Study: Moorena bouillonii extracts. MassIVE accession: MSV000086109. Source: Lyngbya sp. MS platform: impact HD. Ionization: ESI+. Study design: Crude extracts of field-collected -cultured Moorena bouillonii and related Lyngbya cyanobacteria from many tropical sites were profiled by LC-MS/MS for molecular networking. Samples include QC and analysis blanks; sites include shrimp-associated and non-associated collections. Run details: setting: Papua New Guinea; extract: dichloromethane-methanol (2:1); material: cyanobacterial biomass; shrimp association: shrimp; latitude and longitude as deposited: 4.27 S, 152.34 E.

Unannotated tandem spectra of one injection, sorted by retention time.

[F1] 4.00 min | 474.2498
++++ above 60% of base peak	438.269
+++ 25-60%	402.291, 440.268, 307.216, 439.273
++ 5-25%	150.018, 289.205, 116.025, 403.295, 165.106, 308.220, 261.208
+ below 5%	87.991, 441.271

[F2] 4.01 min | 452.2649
++++ above 60% of base peak	384.259
+++ 25-60%	398.276, 386.257
++ 5-25%	385.263, 120.075, 420.237, 348.281, 400.273, 399.279, 422.235, 416.287, 88.045, 452.265
+ below 5%	434.254

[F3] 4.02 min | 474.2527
++++ above 60% of base peak	438.269
+++ 25-60%	402.292, 440.267, 439.273
++ 5-25%	307.215, 403.295, 150.017, 116.026
+ below 5%	289.204, 165.107, 261.207, 308.220, 441.271

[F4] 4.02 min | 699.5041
++++ above 60% of base peak	699.503
+ below 5%	400.275, 311.287

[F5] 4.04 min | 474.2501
++++ above 60% of base peak	438.270
+++ 25-60%	402.291, 440.266
++ 5-25%	439.273, 307.216, 403.295, 150.017, 116.026, 289.205
+ below 5%	308.218, 261.210, 165.106, 441.269, 290.208

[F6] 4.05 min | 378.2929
++++ above 60% of base peak	184.113, 166.101
++ 5-25%	138.102, 378.293, 185.118, 121.073, 109.074, 83.054, 135.054, 107.057, 164.086, 329.237, 167.105
+ below 5%	148.094

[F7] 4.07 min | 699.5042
++++ above 60% of base peak	699.504
++ 5-25%	400.276, 311.287
+ below 5%	401.277, 696.648, 696.418, 438.269, 697.669, 696.485, 141.066

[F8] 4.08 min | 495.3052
++++ above 60% of base peak	395.212
+++ 25-60%	463.279, 396.215
++ 5-25%	464.280, 493.286, 495.304, 477.292, 343.179, 408.256, 326.174
+ below 5%	243.084, 325.161, 394.204, 344.184

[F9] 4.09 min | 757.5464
++++ above 60% of base peak	757.546
+ below 5%	400.275

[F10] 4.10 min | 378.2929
++++ above 60% of base peak	166.101, 184.115
+++ 25-60%	138.104
++ 5-25%	378.295, 121.074, 177.142, 109.074, 185.114, 167.103, 294.202, 107.057, 95.054, 135.093, 164.089

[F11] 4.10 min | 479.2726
++++ above 60% of base peak	187.017
+++ 25-60%	440.267, 447.247
++ 5-25%	402.289, 283.189, 438.265, 299.050, 477.290, 441.270, 188.022, 223.048, 225.024, 448.246, 439.273

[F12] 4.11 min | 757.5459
++++ above 60% of base peak	757.546

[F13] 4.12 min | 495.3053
++++ above 60% of base peak	395.211
+++ 25-60%	463.277, 408.256, 396.217
++ 5-25%	477.291, 495.304, 343.181, 493.295, 464.279, 478.295, 326.176, 325.165, 344.177, 303.185

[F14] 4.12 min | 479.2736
++++ above 60% of base peak	187.017
+++ 25-60%	447.244
++ 5-25%	440.267, 299.052, 283.189, 223.047, 225.025, 188.023, 379.180, 315.218, 438.270, 402.292, 300.048, 281.039

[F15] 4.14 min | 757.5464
++++ above 60% of base peak	757.546
+ below 5%	325.230, 575.428, 251.185

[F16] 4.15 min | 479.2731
++++ above 60% of base peak	187.018, 299.049, 223.046, 225.028
+++ 25-60%	440.265, 438.269, 281.040, 188.023
++ 5-25%	402.289, 224.048, 300.052, 441.272, 477.297, 284.996

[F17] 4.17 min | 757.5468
++++ above 60% of base peak	757.546
+ below 5%	325.228, 575.428, 251.186, 576.432

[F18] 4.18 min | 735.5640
++++ above 60% of base peak	109.073, 141.067
+++ 25-60%	141.104, 193.103, 167.085, 219.121
++ 5-25%	155.084, 277.204, 142.070, 479.348, 215.125, 199.110, 131.062, 194.106

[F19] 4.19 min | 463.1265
++++ above 60% of base peak	299.050, 225.027
+++ 25-60%	223.048, 300.050, 281.038
++ 5-25%	301.050, 226.029, 284.998, 224.048, 207.014, 355.061, 149.022, 227.020, 283.020

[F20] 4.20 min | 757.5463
++++ above 60% of base peak	757.547
+ below 5%	325.225, 251.185, 575.427, 576.430

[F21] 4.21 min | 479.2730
++++ above 60% of base peak	299.051, 187.018, 223.047, 225.025
+++ 25-60%	281.040, 311.114
++ 5-25%	392.228, 224.048, 207.014, 188.023, 355.065, 226.028, 447.255, 301.047

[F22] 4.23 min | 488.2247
++++ above 60% of base peak	418.221
+++ 25-60%	420.219, 382.245, 432.237
++ 5-25%	419.227, 120.076, 434.235, 421.222, 454.198, 456.197, 485.108, 384.242, 486.110, 396.260

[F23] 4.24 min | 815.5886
++++ above 60% of base peak	815.589

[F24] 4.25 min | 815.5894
++++ above 60% of base peak	815.590

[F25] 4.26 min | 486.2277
++++ above 60% of base peak	418.223
+++ 25-60%	420.219, 432.238, 382.243, 120.076, 419.226
++ 5-25%	454.201, 456.195, 434.236, 433.241, 450.248, 396.262, 383.245, 421.222

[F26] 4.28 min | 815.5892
++++ above 60% of base peak	815.589

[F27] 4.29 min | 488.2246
++++ above 60% of base peak	418.221
+++ 25-60%	420.218, 382.244, 432.237, 120.075, 456.196
++ 5-25%	419.225, 434.237, 421.220, 454.197, 433.243, 486.109, 485.108, 450.248

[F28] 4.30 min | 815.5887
++++ above 60% of base peak	815.589

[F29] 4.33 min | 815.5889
++++ above 60% of base peak	815.589

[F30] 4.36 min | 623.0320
++++ above 60% of base peak	623.032, 540.004
+++ 25-60%	477.985, 558.014
++ 5-25%	475.990, 393.964, 455.983, 415.966, 331.944, 413.971, 541.006, 351.951, 289.932
+ below 5%	353.947

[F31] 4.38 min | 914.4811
++++ above 60% of base peak	914.482
++ 5-25%	813.399, 814.398, 797.429, 765.442, 772.377, 798.424
+ below 5%	815.390, 766.450, 659.295, 767.438, 781.421, 911.520, 104.078

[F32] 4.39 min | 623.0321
++++ above 60% of base peak	623.032, 540.004
+++ 25-60%	477.985, 558.016
++ 5-25%	455.983, 393.964, 475.990, 415.967, 541.007, 331.943, 413.970, 289.932, 351.953, 457.979

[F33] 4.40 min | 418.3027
++++ above 60% of base peak	350.297, 386.275
+++ 25-60%	400.290, 364.314, 388.272
++ 5-25%	351.300, 120.076, 387.277, 418.303, 382.322, 402.290, 401.297, 365.315, 88.043

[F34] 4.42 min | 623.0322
++++ above 60% of base peak	623.032, 540.004
+++ 25-60%	477.986, 558.016
++ 5-25%	393.964, 475.989, 455.982, 415.966, 413.971, 331.944, 541.006, 351.951, 289.931
+ below 5%	457.978

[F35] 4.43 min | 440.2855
++++ above 60% of base peak	404.307
+++ 25-60%	405.310
++ 5-25%	440.285, 311.285, 165.069
+ below 5%	167.050, 325.301, 135.092, 93.040, 406.315, 145.078, 137.071, 147.096, 151.054

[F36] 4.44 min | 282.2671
++++ above 60% of base peak	97.071, 83.054, 135.092, 107.057, 149.109, 121.074, 100.047, 282.266
+++ 25-60%	95.055, 240.253, 69.036, 93.039, 79.022, 109.073

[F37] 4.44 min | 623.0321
++++ above 60% of base peak	623.032, 540.005
+++ 25-60%	477.985, 558.015
++ 5-25%	475.990, 393.964, 455.983, 413.971, 415.967, 541.007, 331.945, 351.952, 457.979
+ below 5%	289.932

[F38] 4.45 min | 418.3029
++++ above 60% of base peak	350.297
+++ 25-60%	364.313, 386.276
++ 5-25%	351.300, 120.075, 388.273, 400.290, 382.325, 365.316, 387.278, 418.306, 88.044
+ below 5%	401.294, 402.290

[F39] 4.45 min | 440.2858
++++ above 60% of base peak	404.307
+++ 25-60%	311.283, 405.313
++ 5-25%	440.284, 165.071, 167.048, 151.053, 406.314
+ below 5%	135.093, 121.075, 105.042, 205.105, 133.076, 175.129

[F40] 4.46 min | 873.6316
++++ above 60% of base peak	873.632
+ below 5%	461.264, 870.527, 157.083, 404.312, 542.314, 298.230, 571.298, 360.149

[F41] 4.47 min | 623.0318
++++ above 60% of base peak	623.032, 540.004
+++ 25-60%	477.985, 558.015
++ 5-25%	393.964, 475.990, 455.984, 415.968, 413.971, 541.006, 331.945, 351.952, 289.932, 457.979

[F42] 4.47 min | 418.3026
++++ above 60% of base peak	350.297
+++ 25-60%	386.274, 364.313
++ 5-25%	351.300, 120.075, 400.292, 388.274, 382.325, 365.316, 387.279, 418.301, 102.062, 88.045
+ below 5%	401.293

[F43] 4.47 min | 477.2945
++++ above 60% of base peak	477.294
+ below 5%	167.053, 187.014, 475.335, 316.217, 223.047, 89.031, 137.034

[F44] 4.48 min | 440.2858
++++ above 60% of base peak	404.307
+++ 25-60%	311.283, 405.309
++ 5-25%	440.284, 167.048, 165.071
+ below 5%	406.315, 81.039, 107.058, 312.291, 191.086, 325.302, 109.074, 159.096

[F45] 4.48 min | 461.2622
++++ above 60% of base peak	297.209, 187.017
+++ 25-60%	299.050, 298.210
++ 5-25%	225.028, 223.047, 458.355, 461.259, 300.052, 281.039, 95.055, 188.022, 459.344, 191.086

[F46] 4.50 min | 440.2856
++++ above 60% of base peak	404.306
+++ 25-60%	311.283, 405.311
++ 5-25%	167.048, 440.282, 165.071, 325.302, 119.058
+ below 5%	95.057, 141.030, 191.087, 145.077, 151.055, 93.039

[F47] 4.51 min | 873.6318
++++ above 60% of base peak	873.629
+ below 5%	404.314, 405.309, 297.212, 363.115, 243.159, 461.259, 446.190

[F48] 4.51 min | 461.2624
++++ above 60% of base peak	187.018, 297.208
++ 5-25%	225.028, 461.259, 298.213, 299.048, 458.349, 188.021, 207.015
+ below 5%	281.038, 105.041, 299.211, 300.049, 205.031

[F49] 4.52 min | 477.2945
++++ above 60% of base peak	477.294
+ below 5%	393.233, 195.083, 299.052, 187.021, 459.280

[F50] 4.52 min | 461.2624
++++ above 60% of base peak	297.207, 187.017
++ 5-25%	458.349, 298.211, 461.261, 299.221, 299.054, 225.026, 223.044, 188.021, 459.343
+ below 5%	205.032, 297.162, 300.052

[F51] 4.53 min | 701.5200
++++ above 60% of base peak	701.518
+ below 5%	261.102, 644.012, 699.427, 121.076, 311.247, 131.059, 698.678

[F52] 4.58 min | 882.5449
++++ above 60% of base peak	439.348, 444.190
+++ 25-60%	156.079, 571.294, 213.143, 882.545, 359.134, 243.155
++ 5-25%	440.351, 312.243, 445.193, 116.043, 572.297, 640.379

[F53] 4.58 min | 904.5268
++++ above 60% of base peak	904.528
++ 5-25%	708.340, 593.279
+ below 5%	709.348, 594.282, 627.245, 412.165, 902.525, 710.362, 628.248, 629.235, 789.474, 901.531, 710.324

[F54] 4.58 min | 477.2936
++++ above 60% of base peak	477.295
++ 5-25%	438.271, 440.269, 475.292, 439.266
+ below 5%	151.126, 203.089

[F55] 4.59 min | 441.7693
++++ above 60% of base peak	311.284
+++ 25-60%	404.308, 100.083
++ 5-25%	182.044, 116.044, 331.139, 243.155, 359.134, 312.290, 405.311, 121.039, 332.144, 123.090, 439.350

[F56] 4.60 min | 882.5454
++++ above 60% of base peak	439.348, 444.190, 156.079
+++ 25-60%	571.294, 213.143, 359.134, 243.155, 882.545, 440.351, 312.243
++ 5-25%	445.193, 116.043, 572.297, 128.081

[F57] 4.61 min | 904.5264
++++ above 60% of base peak	904.527
++ 5-25%	708.342, 593.275
+ below 5%	709.343, 594.279, 710.347, 444.197, 627.235, 595.281, 412.160, 902.516, 470.260, 567.214, 537.250

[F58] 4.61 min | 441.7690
++++ above 60% of base peak	311.283
+++ 25-60%	100.083, 404.308, 182.044, 331.137
++ 5-25%	359.134, 439.350, 243.155, 116.044, 312.286, 121.038, 332.143, 405.313, 126.996

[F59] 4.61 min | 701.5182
++++ above 60% of base peak	701.518
++ 5-25%	698.679, 150.016
+ below 5%	289.204, 699.443, 699.684, 537.370, 495.290, 644.013, 631.415

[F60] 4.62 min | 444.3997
++++ above 60% of base peak	311.284
+++ 25-60%	100.083, 182.044, 312.286
++ 5-25%	331.140, 121.038, 116.043, 359.132, 150.068, 444.398, 98.996, 123.091, 101.086, 154.045

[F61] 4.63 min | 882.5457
++++ above 60% of base peak	439.348, 444.190, 156.079
+++ 25-60%	571.294, 213.143, 359.134, 882.544, 243.155, 440.351
++ 5-25%	312.243, 445.193, 128.081, 116.043, 640.379

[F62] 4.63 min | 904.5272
++++ above 60% of base peak	904.528
++ 5-25%	708.340, 593.275
+ below 5%	709.342, 594.280, 627.237, 595.271, 710.349, 567.215, 628.235, 412.164, 466.182, 116.025, 444.191

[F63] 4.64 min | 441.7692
++++ above 60% of base peak	311.284, 100.083
+++ 25-60%	331.139, 182.043, 116.043
++ 5-25%	404.307, 121.039, 243.155, 359.134, 312.288, 312.243, 439.348, 201.104, 109.073

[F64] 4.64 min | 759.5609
++++ above 60% of base peak	759.562
+ below 5%	757.454, 309.233, 756.428, 697.189, 268.209, 311.244

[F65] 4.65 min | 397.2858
++++ above 60% of base peak	397.287
++ 5-25%	165.071, 395.337, 166.078, 95.056, 93.038, 111.052, 227.170

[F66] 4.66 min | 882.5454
++++ above 60% of base peak	439.348, 444.190, 156.079
+++ 25-60%	571.294, 359.135, 213.143, 243.156, 440.351, 882.544, 312.243
++ 5-25%	445.194, 116.044, 128.082, 572.297

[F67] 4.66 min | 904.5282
++++ above 60% of base peak	904.527
++ 5-25%	593.277, 708.343
+ below 5%	594.278, 627.235, 260.115, 709.351, 359.133, 710.346, 116.024, 444.198, 412.163, 571.289, 331.134

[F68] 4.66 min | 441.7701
++++ above 60% of base peak	100.083
+++ 25-60%	311.285, 182.044, 404.306, 331.139
++ 5-25%	116.044, 359.130, 439.347, 243.156, 121.039, 201.104, 405.309, 183.047, 332.138

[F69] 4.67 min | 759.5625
++++ above 60% of base peak	759.561
+ below 5%	311.254, 323.215, 289.202, 757.449, 309.237

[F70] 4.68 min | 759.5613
++++ above 60% of base peak	759.562
+ below 5%	311.249, 268.212, 757.454, 603.355, 757.498

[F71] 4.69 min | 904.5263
++++ above 60% of base peak	904.525
++ 5-25%	593.275, 708.346, 567.210, 627.234, 629.238, 568.209, 626.228, 553.269, 709.350
+ below 5%	628.230, 256.799, 615.392, 902.512

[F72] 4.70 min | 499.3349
++++ above 60% of base peak	439.312
+++ 25-60%	499.335, 440.316
++ 5-25%	398.276, 441.321, 187.018, 400.277, 401.279, 497.363, 130.061, 497.323
+ below 5%	161.109, 426.271

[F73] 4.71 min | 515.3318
++++ above 60% of base peak	398.275, 287.150, 355.215, 295.192
+++ 25-60%	477.293, 227.125, 455.307, 437.300
++ 5-25%	423.282, 399.279, 235.115, 453.296, 400.274, 480.281

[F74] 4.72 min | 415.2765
++++ above 60% of base peak	415.276
++ 5-25%	288.195, 413.320, 159.095, 81.038
+ below 5%	257.170, 119.059, 107.057, 121.074, 137.072, 167.048, 145.077, 273.169

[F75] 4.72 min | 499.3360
++++ above 60% of base peak	439.314
+++ 25-60%	440.316, 499.334
++ 5-25%	398.278, 187.017, 400.279, 437.297, 121.075
+ below 5%	497.344, 436.256, 428.274, 297.206, 441.317, 401.272

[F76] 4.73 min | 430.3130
++++ above 60% of base peak	116.026, 430.312, 396.206
+++ 25-60%	150.016
++ 5-25%	87.990, 311.282, 397.287, 147.999, 398.203, 135.053, 118.024, 169.034, 397.218, 398.290

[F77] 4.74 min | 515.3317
++++ above 60% of base peak	287.148, 477.294, 398.275
+++ 25-60%	227.124, 437.299, 455.311, 289.164
++ 5-25%	295.192, 355.215, 480.281, 221.097, 288.152, 453.293, 438.301

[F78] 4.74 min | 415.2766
++++ above 60% of base peak	415.275
++ 5-25%	161.110, 413.262, 119.060, 257.175, 173.112, 109.072, 312.288, 288.198, 213.148, 207.117, 147.094

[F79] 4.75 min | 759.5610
++++ above 60% of base peak	759.562
+ below 5%	311.248, 325.230, 757.451, 603.342, 757.755, 391.264, 419.233, 491.269, 756.732

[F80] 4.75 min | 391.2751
++++ above 60% of base peak	391.276
++ 5-25%	148.998, 93.040
+ below 5%	83.052, 150.002, 95.019, 161.110, 359.251

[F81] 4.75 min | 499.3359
++++ above 60% of base peak	439.314
+++ 25-60%	440.318, 499.333
++ 5-25%	187.017, 400.278, 437.297, 297.207, 398.271, 401.281, 497.345
+ below 5%	147.091, 428.258, 441.323, 497.189

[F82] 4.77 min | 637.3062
++++ above 60% of base peak	581.243
+++ 25-60%	525.178, 582.245, 393.079, 637.305
++ 5-25%	337.015, 526.180, 469.114, 147.094, 583.247
+ below 5%	394.084, 239.031, 338.018

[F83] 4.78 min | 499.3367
++++ above 60% of base peak	439.314
+++ 25-60%	499.337
++ 5-25%	437.300, 440.317, 187.019, 497.354, 297.209, 400.275, 461.263, 497.322, 438.300, 462.267
+ below 5%	188.021, 398.278

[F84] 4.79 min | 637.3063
++++ above 60% of base peak	581.242
+++ 25-60%	525.178, 393.080, 337.015, 582.245, 637.306
++ 5-25%	526.181, 469.114, 147.093, 394.082, 583.249, 239.032
+ below 5%	338.018, 295.098

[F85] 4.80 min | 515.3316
++++ above 60% of base peak	289.166, 221.098
+++ 25-60%	287.150, 398.275, 455.310, 227.126, 219.084, 477.294, 437.295
++ 5-25%	290.170, 438.299, 303.182, 222.102, 301.164

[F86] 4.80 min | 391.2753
++++ above 60% of base peak	391.276
++ 5-25%	149.000
+ below 5%	147.094, 107.057, 389.255, 106.043

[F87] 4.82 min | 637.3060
++++ above 60% of base peak	581.242
+++ 25-60%	525.178, 393.080, 337.015, 582.245, 637.306
++ 5-25%	526.181, 469.114, 147.094, 394.083, 583.248
+ below 5%	239.032, 338.019, 295.099

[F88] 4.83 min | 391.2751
++++ above 60% of base peak	391.274
++ 5-25%	149.000, 147.095
+ below 5%	161.111

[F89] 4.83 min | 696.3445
++++ above 60% of base peak	659.288
+++ 25-60%	581.242, 637.306
++ 5-25%	660.292, 582.245, 638.308, 525.179, 393.080
+ below 5%	337.016, 526.182, 639.312, 583.249, 677.299

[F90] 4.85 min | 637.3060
++++ above 60% of base peak	581.242
+++ 25-60%	525.178, 393.080, 337.014, 582.245, 637.305
++ 5-25%	526.182, 469.113, 147.093, 394.084, 583.248
+ below 5%	338.018, 239.031, 295.098

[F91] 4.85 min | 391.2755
++++ above 60% of base peak	391.276
++ 5-25%	149.000
+ below 5%	109.075, 147.094
